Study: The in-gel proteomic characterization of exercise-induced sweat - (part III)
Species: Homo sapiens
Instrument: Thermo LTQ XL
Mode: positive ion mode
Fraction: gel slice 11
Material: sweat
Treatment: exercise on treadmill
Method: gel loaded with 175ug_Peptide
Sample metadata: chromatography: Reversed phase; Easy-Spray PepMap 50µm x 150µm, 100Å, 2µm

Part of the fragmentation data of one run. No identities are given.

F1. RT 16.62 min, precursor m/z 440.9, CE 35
158.9:26,
305.0:4,
325.9:13,
326.9:8,
346.2:7,
347.0:17,
354.9:6,
395.8:7,
398.8:4,
420.8:10,
421.9:90,
422.9:100,
423.9:20,
441.0:6

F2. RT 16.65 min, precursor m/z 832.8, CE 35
424.9:12,
431.0:5,
696.1:21,
696.8:100,
717.6:9,
718.7:37,
736.6:4,
738.4:21,
739.0:15,
796.4:7,
813.7:11,
814.7:40,
815.7:8,
832.8:6

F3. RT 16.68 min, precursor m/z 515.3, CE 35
175.2:16,
225.1:8,
241.9:12,
257.2:22,
274.3:9,
378.9:12,
379.9:14,
420.9:19,
421.9:16,
480.7:24,
481.4:21,
496.8:100,
497.8:45,
498.4:45

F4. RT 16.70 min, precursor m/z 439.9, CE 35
158.8:4,
303.0:6,
325.9:16,
344.0:5,
344.8:11,
345.9:12,
396.1:6,
398.0:4,
403.8:8,
411.5:6,
420.9:51,
421.9:100,
430.4:4,
439.8:12

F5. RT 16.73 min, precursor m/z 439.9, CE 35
324.8:9,
325.8:17,
343.7:10,
344.9:16,
346.0:13,
395.0:7,
395.9:10,
397.2:5,
402.7:5,
403.9:8,
420.9:65,
421.9:100,
422.9:17,
439.8:16

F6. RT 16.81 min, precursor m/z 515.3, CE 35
175.1:21,
225.1:9,
242.0:21,
257.1:32,
341.1:9,
380.0:12,
400.8:12,
420.8:20,
421.9:16,
480.4:20,
481.4:23,
496.3:11,
497.0:100,
498.2:72

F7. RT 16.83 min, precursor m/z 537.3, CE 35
381.4:21,
400.9:4,
422.9:9,
442.9:17,
443.8:6,
460.8:3,
476.8:8,
477.4:34,
478.5:3,
492.9:3,
500.8:4,
518.8:40,
519.5:100,
520.6:9

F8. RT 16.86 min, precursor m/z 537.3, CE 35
381.3:19,
400.9:3,
422.9:5,
424.0:2,
442.8:13,
443.7:4,
477.2:33,
493.0:3,
495.2:2,
500.8:2,
518.6:7,
519.4:100,
520.8:6,
537.6:3

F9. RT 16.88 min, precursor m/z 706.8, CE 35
569.8:10,
570.9:22,
578.4:10,
591.9:30,
592.9:100,
610.8:9,
611.9:9,
612.8:37,
646.1:18,
670.5:14,
688.1:47,
688.8:63,
689.6:25,
706.7:11

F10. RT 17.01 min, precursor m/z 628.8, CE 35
492.9:21,
513.9:21,
514.9:33,
533.9:21,
534.8:39,
542.7:14,
568.1:14,
584.2:18,
591.4:18,
592.2:43,
609.8:96,
610.8:100,
611.7:16,
619.0:12

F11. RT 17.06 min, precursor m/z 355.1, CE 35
260.9:2,
267.0:100,
284.9:15,
309.9:1,
318.9:1,
336.8:22,
337.8:5,
339.1:4,
354.8:4

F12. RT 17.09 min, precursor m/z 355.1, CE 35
260.9:3,
267.0:100,
268.9:2,
284.9:13,
318.9:1,
336.9:24,
337.8:2,
339.1:6,
355.0:1

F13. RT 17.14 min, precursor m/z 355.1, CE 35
159.1:1,
260.9:2,
267.0:100,
269.1:1,
282.4:1,
285.0:16,
311.0:1,
312.1:1,
319.0:2,
334.9:2,
336.9:24,
338.0:2,
339.0:4,
354.8:3

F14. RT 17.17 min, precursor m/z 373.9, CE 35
279.2:9,
280.0:13,
328.1:5,
329.1:6,
330.1:5,
332.6:6,
336.0:6,
337.1:7,
354.0:6,
355.1:49,
355.9:100,
356.9:38,
358.0:6,
374.0:7

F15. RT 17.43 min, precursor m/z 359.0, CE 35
264.9:4,
269.1:6,
270.0:9,
279.1:4,
315.1:3,
322.1:3,
327.1:6,
329.5:2,
330.9:3,
339.0:5,
340.9:100,
341.8:7,
343.0:3,
358.9:9

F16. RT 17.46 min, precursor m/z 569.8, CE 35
454.9:19,
455.9:12,
472.7:6,
474.9:7,
475.9:10,
509.3:100,
510.3:21,
525.3:4,
534.2:8,
550.2:9,
551.1:42,
552.0:69,
560.4:6,
569.8:12

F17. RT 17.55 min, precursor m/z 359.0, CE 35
264.9:7,
268.0:2,
269.1:4,
270.0:7,
278.9:5,
314.7:3,
322.7:2,
327.0:4,
338.9:3,
340.4:17,
341.0:100,
342.0:12,
342.8:2,
358.9:13

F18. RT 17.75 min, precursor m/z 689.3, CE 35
515.4:6,
553.5:7,
560.9:6,
575.2:100,
592.9:3,
594.7:10,
595.7:7,
629.3:34,
644.8:3,
652.9:6,
670.2:4,
670.9:32,
671.8:18,
672.9:3

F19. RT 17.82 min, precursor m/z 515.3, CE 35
175.1:41,
242.0:43,
257.1:54,
274.1:16,
341.2:16,
367.2:12,
385.3:10,
421.0:12,
422.0:11,
480.4:42,
481.3:43,
496.8:45,
497.5:35,
498.3:100

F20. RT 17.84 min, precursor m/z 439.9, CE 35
324.7:8,
325.9:12,
345.1:13,
346.0:12,
394.9:6,
396.2:6,
397.8:6,
404.0:6,
418.9:6,
421.1:47,
422.0:100,
423.0:17,
430.3:12,
439.6:9

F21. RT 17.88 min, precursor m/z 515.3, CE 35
175.1:37,
225.2:9,
242.0:30,
257.1:47,
274.2:10,
341.1:15,
367.2:8,
368.3:9,
385.2:8,
420.8:8,
480.3:36,
481.4:43,
496.9:43,
498.2:100

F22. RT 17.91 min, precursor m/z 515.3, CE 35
175.0:46,
225.0:11,
242.2:29,
257.1:47,
274.3:13,
341.0:14,
367.3:8,
368.2:11,
385.2:8,
420.7:12,
480.3:38,
481.3:53,
497.1:62,
498.2:100

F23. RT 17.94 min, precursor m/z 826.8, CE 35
689.7:19,
690.7:100,
711.9:62,
712.8:69,
732.8:28,
767.3:17,
782.2:19,
790.1:14,
790.7:19,
806.4:21,
807.8:69,
808.6:86,
809.6:50,
815.0:16

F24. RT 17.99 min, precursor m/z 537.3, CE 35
282.0:2,
380.7:1,
381.4:19,
401.0:1,
406.1:1,
423.0:2,
442.9:6,
443.8:2,
476.5:4,
477.4:37,
493.1:2,
518.7:15,
519.4:100,
528.0:2

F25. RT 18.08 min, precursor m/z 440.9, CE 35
159.0:24,
326.0:10,
326.9:10,
344.2:8,
347.0:14,
360.9:6,
395.9:10,
396.8:6,
404.7:10,
421.3:9,
421.9:78,
422.9:100,
423.9:25,
440.8:16

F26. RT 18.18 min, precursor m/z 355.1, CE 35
260.8:2,
267.0:100,
284.4:4,
285.1:8,
291.0:1,
319.0:1,
336.9:23,
337.9:5,
339.1:5,
354.8:3

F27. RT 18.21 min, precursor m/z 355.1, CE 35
260.9:2,
267.0:100,
269.0:2,
284.9:13,
310.7:1,
327.1:1,
335.0:1,
336.8:27,
337.9:4,
339.0:3,
354.9:3

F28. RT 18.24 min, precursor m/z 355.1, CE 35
261.0:2,
267.0:100,
268.9:1,
280.7:1,
284.9:16,
311.0:1,
317.0:1,
319.2:1,
327.0:1,
336.1:3,
336.9:26,
337.9:5,
339.1:5,
354.9:2

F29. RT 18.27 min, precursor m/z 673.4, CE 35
459.2:40,
536.8:28,
558.9:98,
559.7:38,
578.9:41,
580.0:23,
613.1:42,
636.7:12,
637.4:14,
654.2:11,
654.8:100,
655.7:64,
656.5:13,
663.8:12

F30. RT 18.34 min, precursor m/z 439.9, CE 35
325.5:7,
326.1:9,
345.0:6,
395.1:6,
396.1:6,
397.4:8,
403.4:5,
419.0:7,
420.2:5,
420.9:49,
421.8:100,
423.0:11,
430.4:5,
439.8:14

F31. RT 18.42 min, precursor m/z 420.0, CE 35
325.3:7,
326.0:12,
326.9:8,
348.1:13,
375.1:5,
376.0:14,
378.8:10,
383.6:9,
399.4:5,
401.3:49,
402.0:100,
403.0:37,
404.0:8,
419.7:11

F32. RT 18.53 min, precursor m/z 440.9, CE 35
158.9:16,
325.9:12,
327.1:9,
345.9:10,
346.9:17,
381.0:6,
396.0:7,
396.9:6,
403.9:7,
421.3:18,
421.9:69,
422.9:100,
423.8:25,
440.9:13

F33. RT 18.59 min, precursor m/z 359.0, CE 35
264.9:7,
269.1:4,
270.0:5,
279.0:3,
286.8:3,
288.8:4,
314.9:6,
327.0:7,
338.9:3,
340.3:12,
340.9:100,
342.1:11,
342.9:4,
358.8:19

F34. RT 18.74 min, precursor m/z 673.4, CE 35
459.3:39,
559.0:73,
559.7:31,
577.5:12,
578.8:20,
579.8:15,
613.2:28,
629.3:9,
636.7:15,
652.9:14,
654.4:16,
655.0:100,
656.0:44,
663.5:6

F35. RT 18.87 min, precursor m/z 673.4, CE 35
459.4:67,
537.1:11,
558.7:36,
559.6:74,
579.0:20,
579.9:15,
613.3:33,
636.8:11,
637.7:12,
653.0:11,
654.8:100,
655.8:62,
656.6:11,
664.2:10

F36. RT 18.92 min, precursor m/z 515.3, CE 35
175.1:48,
225.0:22,
242.1:55,
256.5:15,
257.2:52,
274.1:21,
341.1:25,
368.2:15,
420.9:17,
480.3:51,
481.5:75,
496.9:70,
497.7:56,
498.4:100

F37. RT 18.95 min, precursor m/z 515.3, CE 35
175.1:32,
225.1:11,
242.1:32,
257.2:57,
274.2:14,
341.3:25,
367.4:12,
368.3:10,
385.2:9,
420.7:16,
480.3:47,
481.3:44,
497.2:82,
498.4:100

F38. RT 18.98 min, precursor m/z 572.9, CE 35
436.9:18,
458.0:14,
458.9:34,
478.8:27,
513.2:10,
527.8:10,
528.9:11,
536.5:16,
553.1:16,
554.2:54,
554.9:100,
555.9:37,
564.3:9,
572.9:14

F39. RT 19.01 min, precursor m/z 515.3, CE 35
175.1:37,
225.0:11,
242.1:33,
257.1:52,
274.1:11,
341.3:15,
367.2:9,
400.9:9,
402.1:10,
420.7:15,
480.3:37,
481.4:52,
497.1:62,
498.3:100

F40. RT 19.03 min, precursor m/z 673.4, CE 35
428.3:9,
459.3:73,
536.9:22,
558.8:44,
559.5:62,
576.5:9,
579.0:34,
579.8:12,
613.2:27,
636.6:12,
638.0:12,
654.8:100,
655.7:83,
663.7:14

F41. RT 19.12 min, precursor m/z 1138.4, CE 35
823.5:46,
934.4:85,
935.3:35,
952.5:87,
980.3:31,
1024.0:48,
1060.6:31,
1075.4:20,
1083.8:27,
1115.7:44,
1116.8:82,
1119.6:38,
1120.5:100,
1121.5:56

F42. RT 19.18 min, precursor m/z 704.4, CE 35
427.1:12,
475.5:23,
476.3:38,
567.8:21,
589.3:24,
590.0:48,
590.9:24,
607.4:14,
609.8:26,
610.7:27,
685.2:15,
686.1:100,
687.0:37,
687.7:12

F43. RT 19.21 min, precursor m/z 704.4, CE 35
475.3:31,
476.4:64,
567.9:23,
589.8:66,
590.9:32,
609.3:16,
610.0:30,
610.8:35,
644.2:18,
667.7:28,
668.8:23,
685.5:89,
686.5:100,
687.3:25

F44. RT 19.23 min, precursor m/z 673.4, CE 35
459.3:58,
527.2:15,
536.8:14,
559.3:100,
578.3:11,
579.1:16,
579.9:18,
613.1:21,
637.0:15,
653.5:15,
654.8:79,
655.6:68,
656.5:11,
663.5:15

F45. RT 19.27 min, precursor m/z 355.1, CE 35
241.1:1,
260.9:3,
267.0:100,
269.1:1,
283.0:1,
284.9:10,
311.1:2,
312.0:2,
319.2:1,
327.1:1,
336.9:33,
337.8:3,
339.0:5

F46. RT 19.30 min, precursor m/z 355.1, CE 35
260.8:2,
267.0:100,
268.9:1,
284.4:2,
285.0:8,
311.0:2,
334.9:2,
336.3:3,
337.0:26,
338.0:4,
339.1:5,
354.8:3

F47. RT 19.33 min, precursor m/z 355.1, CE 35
261.0:2,
267.0:100,
269.1:2,
284.4:1,
285.0:10,
311.0:1,
327.4:1,
335.1:1,
336.9:26,
338.0:2,
339.2:6,
354.9:3

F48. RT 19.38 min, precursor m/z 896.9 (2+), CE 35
520.4:14,
577.4:22,
782.8:19,
797.4:13,
830.7:12,
839.6:14,
878.6:100,
879.5:23,
881.7:12,
1055.4:18,
1169.5:15,
1197.6:15,
1226.6:60,
1227.5:29

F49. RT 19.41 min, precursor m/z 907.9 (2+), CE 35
793.7:24,
807.1:12,
859.2:13,
871.2:13,
880.9:19,
883.8:27,
884.5:17,
888.7:18,
889.5:100,
890.4:72,
892.5:13,
893.3:21,
898.4:48,
899.1:17

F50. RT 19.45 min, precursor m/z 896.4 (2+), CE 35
577.3:46,
695.7:21,
782.3:54,
783.1:29,
830.6:51,
860.0:24,
877.7:21,
878.4:100,
879.2:95,
880.7:29,
1226.5:72,
1227.4:34,
1228.6:22,
1389.7:21

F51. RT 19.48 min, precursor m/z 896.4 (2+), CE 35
577.2:19,
759.7:14,
776.6:10,
781.6:45,
782.7:10,
796.8:9,
830.7:10,
859.5:11,
863.5:12,
878.1:100,
879.2:17,
1169.7:14,
1226.5:32,
1389.6:12

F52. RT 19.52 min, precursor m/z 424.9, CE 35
158.9:64,
310.2:10,
330.9:85,
348.0:11,
348.9:10,
365.3:11,
381.0:15,
388.9:12,
405.4:10,
406.4:100,
407.0:95,
408.0:33,
416.0:13,
424.5:18

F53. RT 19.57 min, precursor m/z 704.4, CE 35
475.3:21,
476.4:40,
568.0:11,
589.8:50,
590.8:23,
607.4:15,
609.7:12,
610.9:20,
657.7:9,
667.8:21,
680.0:10,
685.7:80,
686.6:100,
695.2:10

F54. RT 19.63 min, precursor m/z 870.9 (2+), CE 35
755.5:21,
756.5:37,
770.4:18,
776.9:17,
799.2:16,
826.5:16,
834.2:19,
835.2:22,
852.1:54,
853.0:100,
854.0:31,
914.5:18,
1001.4:21,
1088.6:32

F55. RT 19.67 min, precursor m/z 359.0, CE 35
264.9:6,
269.0:3,
270.1:5,
271.1:3,
287.2:3,
323.0:3,
327.0:6,
331.1:3,
339.0:3,
341.0:100,
342.0:6,
343.0:3,
356.8:3,
358.7:15

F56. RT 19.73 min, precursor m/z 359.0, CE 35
261.1:3,
264.8:4,
268.1:3,
269.0:5,
270.1:7,
279.1:5,
315.1:4,
323.1:3,
327.0:4,
338.9:6,
340.4:15,
341.0:100,
341.9:9,
358.9:5

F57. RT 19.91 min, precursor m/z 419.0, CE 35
304.9:7,
324.9:26,
330.2:7,
331.2:3,
360.9:3,
374.9:4,
375.9:5,
377.4:3,
391.0:7,
398.8:4,
400.8:100,
401.8:11,
403.0:8,
418.7:8

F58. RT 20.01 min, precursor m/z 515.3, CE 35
158.2:11,
175.1:52,
242.1:33,
257.2:64,
274.2:16,
341.2:25,
367.3:13,
385.2:13,
420.6:15,
480.3:64,
481.4:45,
496.7:84,
497.7:48,
498.4:100

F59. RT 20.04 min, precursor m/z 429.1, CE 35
315.1:8,
335.0:17,
336.1:5,
341.1:100,
358.4:7,
374.9:8,
384.1:4,
385.1:6,
387.9:4,
392.9:7,
410.2:22,
410.9:64,
411.7:13,
428.8:9

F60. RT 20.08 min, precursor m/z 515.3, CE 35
175.1:33,
225.0:12,
242.1:33,
257.2:43,
274.3:13,
341.2:20,
368.2:9,
401.0:9,
420.8:19,
421.9:12,
480.3:32,
481.4:49,
497.0:54,
498.2:100
